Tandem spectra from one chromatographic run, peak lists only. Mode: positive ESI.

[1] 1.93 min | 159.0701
Peak m/z,rel_int
117.031,100
130.041,98
115.028,68
132.056,60
142.042,27
159.069,25
105.042,16
131.047,13
143.049,13
116.026,12
140.028,10
118.038,9
91.025,8
133.061,7
144.056,7
157.053,6
90.017,5
103.026,5

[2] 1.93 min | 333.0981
Peak m/z,rel_int
196.056,100
168.059,96
170.075,95
217.082,94
214.069,84
186.072,74
260.080,48
200.053,43
199.070,36
172.055,31
242.065,28
198.072,23
216.087,19
188.052,19
154.044,18
180.062,18
224.054,18
226.071,15

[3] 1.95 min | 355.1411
Peak m/z,rel_int
130.041,100
176.050,65
172.055,19
218.064,12
131.044,7
177.054,7
144.058,6
188.051,5
84.999,3
274.095,3
127.014,3
163.017,3
173.060,2
256.085,2

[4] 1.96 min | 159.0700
Peak m/z,rel_int
117.031,100
130.040,93
132.056,91
115.029,62
142.042,45
159.071,17
143.049,14
131.046,12
144.058,12
103.025,9
105.044,9
118.036,9
116.024,7
140.026,6
90.019,6
91.027,6
141.031,6
133.060,5

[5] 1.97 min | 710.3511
Peak m/z,rel_int
710.352,100
432.244,47
433.246,14
564.290,14
565.294,4
434.251,2
87.015,1
414.234,1

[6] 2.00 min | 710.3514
Peak m/z,rel_int
710.352,100
432.244,48
433.247,14
564.291,11
565.293,4
434.251,2
87.014,2

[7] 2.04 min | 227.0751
Peak m/z,rel_int
135.056,100
117.044,54
107.059,41
105.043,32
93.042,26
163.054,24
91.025,23
181.065,17
127.014,15
133.039,12
121.038,11
79.023,10
130.042,10
115.028,9
151.057,9
144.059,8
109.074,8
109.036,8

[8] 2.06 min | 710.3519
Peak m/z,rel_int
710.351,100
432.244,50
433.247,14
564.290,12
565.294,4
434.248,2
87.014,1
566.295,1

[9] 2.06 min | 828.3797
Peak m/z,rel_int
828.380,100
432.244,22
564.290,11
433.248,5
565.292,2
434.251,1
483.196,1
543.175,1
710.345,1
365.100,1
394.071,1
566.285,1
826.372,1
685.002,1
360.095,1

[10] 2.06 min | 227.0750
Peak m/z,rel_int
135.057,100
117.044,25
105.043,25
107.059,23
163.054,19
91.026,16
191.051,10
136.060,10
93.040,10
79.025,10
109.076,9
181.068,9
119.058,8
95.056,7
137.036,7
133.041,6
119.035,6
113.033,5

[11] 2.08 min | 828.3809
Peak m/z,rel_int
828.380,100
432.244,25
564.290,11
433.248,7
565.294,3
696.335,1
434.250,1
483.200,1
360.096,1
416.250,1
543.163,1
414.227,1
115.012,1
826.368,1
176.053,1

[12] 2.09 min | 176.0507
Peak m/z,rel_int
130.040,100
103.027,17
131.044,10
91.024,4
145.065,2
117.033,2

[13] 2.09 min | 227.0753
Peak m/z,rel_int
135.056,100
107.058,35
117.044,33
105.042,24
163.053,19
93.040,16
181.065,15
91.025,13
79.024,12
209.061,11
153.067,7
130.041,7
207.052,6
121.038,6
191.052,6
115.029,6
109.074,5
147.059,5

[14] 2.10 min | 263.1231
Peak m/z,rel_int
120.055,100
116.045,19
131.062,15
103.027,13
145.078,12
117.047,8
143.064,8
93.042,7
121.058,7
70.033,6
263.120,6
189.071,5
129.047,5
133.042,5
72.048,5
109.039,5
91.025,5
173.111,5

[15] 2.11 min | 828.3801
Peak m/z,rel_int
828.380,100
432.244,30
564.289,11
433.247,7
565.291,3
696.338,1
483.196,1
434.250,1
133.024,1
416.250,1
115.012,1
430.228,1

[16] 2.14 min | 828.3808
Peak m/z,rel_int
828.380,100
432.245,29
564.291,8
433.246,8
565.293,3
434.254,1
566.291,1
696.340,1
483.195,1

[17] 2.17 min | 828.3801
Peak m/z,rel_int
828.381,100
432.244,28
564.291,8
433.248,8
565.293,3
434.247,1
483.193,1
696.339,1
133.025,1
566.292,1
416.252,1

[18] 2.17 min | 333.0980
Peak m/z,rel_int
196.057,100
214.069,87
217.080,77
168.060,70
170.076,66
186.072,51
260.077,47
200.053,32
172.055,28
199.068,24
242.065,19
197.060,17
216.085,16
169.064,16
170.041,15
224.053,15
130.041,15
118.040,12

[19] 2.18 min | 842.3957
Peak m/z,rel_int
842.396,100
432.244,24
564.290,8
696.334,7
433.246,6
697.340,4
565.294,3
416.248,1
434.251,1
698.340,1
566.299,1
824.390,1

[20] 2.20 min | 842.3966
Peak m/z,rel_int
842.397,100
432.244,25
564.290,8
696.340,8
433.249,6
697.339,3
565.292,2
416.247,1
434.250,1
698.341,1
566.295,1
483.192,1
508.139,1

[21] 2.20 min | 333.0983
Peak m/z,rel_int
196.057,100
214.069,77
217.081,73
168.060,73
170.076,64
186.072,59
260.077,45
199.069,31
200.053,30
172.055,22
242.065,19
216.085,15
224.055,15
170.038,13
169.065,13
198.073,12
256.045,12
130.041,11

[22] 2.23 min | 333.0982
Peak m/z,rel_int
196.057,100
214.069,81
217.080,80
168.060,77
170.076,64
186.071,54
260.078,53
200.053,32
172.055,28
199.068,24
242.066,19
170.039,17
216.083,13
130.041,13
197.060,12
198.073,12
169.063,12
224.055,11

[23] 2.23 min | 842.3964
Peak m/z,rel_int
842.397,100
432.243,26
564.291,10
696.334,9
433.249,7
483.189,4
697.349,4
360.095,3
565.301,2
176.049,2
338.116,2
508.148,2
416.255,2
347.087,2
365.101,2
571.160,2
162.035,2
145.030,2

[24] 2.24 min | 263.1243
Peak m/z,rel_int
120.055,100
116.045,22
103.027,11
121.058,8
105.043,6
70.033,5
145.079,5
117.045,4
84.999,4
91.024,3
228.085,3
135.057,3
129.045,3
220.117,3
173.076,3
93.042,3
157.077,2
131.063,2

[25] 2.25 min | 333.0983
Peak m/z,rel_int
196.057,100
168.060,90
214.069,75
170.076,74
217.081,62
186.072,55
260.078,41
200.052,33
199.069,27
172.056,25
130.040,19
169.064,17
242.066,15
170.039,14
224.055,14
198.071,13
216.084,13
171.077,12

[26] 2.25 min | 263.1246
Peak m/z,rel_int
120.055,100
116.045,28
103.027,15
70.034,6
121.059,6
145.078,5
93.042,4
91.026,4
135.055,4
105.044,3
248.115,3
84.999,3
117.045,3
129.045,3
173.077,3
143.062,3
128.038,2
119.059,2

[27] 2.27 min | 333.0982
Peak m/z,rel_int
196.057,100
168.060,94
214.069,78
170.076,69
217.080,64
186.072,61
260.077,43
200.053,33
172.056,26
199.070,26
130.041,21
224.054,19
170.040,18
242.065,18
169.064,15
216.084,15
197.060,14
180.061,13

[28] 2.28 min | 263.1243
Peak m/z,rel_int
120.055,100
116.045,24
103.027,11
121.058,6
70.033,5
131.061,5
105.043,4
93.041,3
84.998,3
143.062,3
117.046,3
220.117,3
119.058,3
133.079,2
161.075,2
147.092,2
142.053,2
91.024,2

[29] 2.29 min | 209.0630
Peak m/z,rel_int
151.053,100
150.069,92
105.042,76
91.025,74
117.044,72
172.055,64
135.056,63
118.040,62
121.040,50
107.058,48
144.057,42
133.041,30
93.041,27
79.024,26
135.020,23
98.946,22
163.054,21
119.061,19

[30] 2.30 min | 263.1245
Peak m/z,rel_int
120.055,100
116.045,23
103.027,13
121.058,7
70.033,7
105.043,5
131.061,4
93.042,3
151.040,3
91.025,3
159.059,3
119.058,3
143.062,3
159.094,2

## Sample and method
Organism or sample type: Cortinarius cacaocolor
Instrument: impact HD
Study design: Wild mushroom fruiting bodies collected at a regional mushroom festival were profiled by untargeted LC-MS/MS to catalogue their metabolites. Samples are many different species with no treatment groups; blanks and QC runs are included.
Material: mushroom fruiting body tissue
Setting: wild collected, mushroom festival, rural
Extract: methanol
Dataset: Mount Pisgah Mushrooms 2019 Samples
Tags: Mushrooms, Mount Pisgah
